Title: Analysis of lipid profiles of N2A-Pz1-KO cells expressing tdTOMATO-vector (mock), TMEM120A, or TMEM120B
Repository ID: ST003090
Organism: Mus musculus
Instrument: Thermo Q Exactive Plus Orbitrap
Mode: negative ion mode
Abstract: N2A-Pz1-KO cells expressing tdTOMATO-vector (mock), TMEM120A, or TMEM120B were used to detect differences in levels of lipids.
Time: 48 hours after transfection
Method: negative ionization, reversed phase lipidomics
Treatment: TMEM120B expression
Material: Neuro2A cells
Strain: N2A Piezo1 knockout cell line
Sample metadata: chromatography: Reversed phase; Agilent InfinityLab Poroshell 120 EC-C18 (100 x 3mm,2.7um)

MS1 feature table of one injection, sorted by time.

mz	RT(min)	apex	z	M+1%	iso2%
225.150	12.84	5.2e4	-	-	-
731.524	12.85	2.1e5	-	-	-
749.574	12.85	1.1e5	-	-	-
929.559	12.85	1.0e5	1	57	-
411.348	12.85	1.0e5	-	-	-
722.486	12.85	7.0e4	-	-	-
884.719	12.85	5.0e4	-	-	-
734.932	12.86	3.6e5	2	74	-
837.281	12.86	7.3e4	-	-	-
762.248	12.86	7.0e4	-	-	-
204.940	12.86	5.6e4	-	-	-
346.177	12.86	5.6e4	-	-	-
834.305	12.87	3.5e5	-	-	-
566.479	12.87	2.2e5	1	39	-
257.240	12.87	8.0e4	-	-	-
492.889	12.87	4.9e4	-	-	-
239.096	12.87	4.9e4	-	-	-
1049.558	12.88	2.0e5	-	-	-
631.471	12.88	1.4e5	-	-	-
1029.571	12.88	7.4e4	-	-	-
327.180	12.88	6.0e4	-	-	-
313.164	12.88	5.9e4	-	-	-
215.165	12.88	5.7e4	-	-	-
943.515	12.89	7.3e4	-	-	-
439.415	12.89	5.7e4	-	-	-
565.462	12.89	5.6e4	1	54	-
955.557	12.89	5.4e4	-	-	-
858.521	12.90	1.2e5	-	-	-
340.203	12.90	1.0e5	-	-	-
349.311	12.90	1.0e5	-	-	-
445.369	12.90	6.8e4	-	-	-
694.431	12.90	6.0e4	-	-	-
394.976	12.90	5.1e4	-	-	-
938.516	12.90	1.1e5	1	40	-
721.483	12.90	9.9e4	-	-	-
814.553	12.90	7.2e4	-	-	-
970.531	12.90	5.7e4	1	77	-
791.521	12.90	5.6e4	-	-	-
351.327	12.91	3.1e5	-	-	-
824.567	12.91	1.0e5	-	-	-
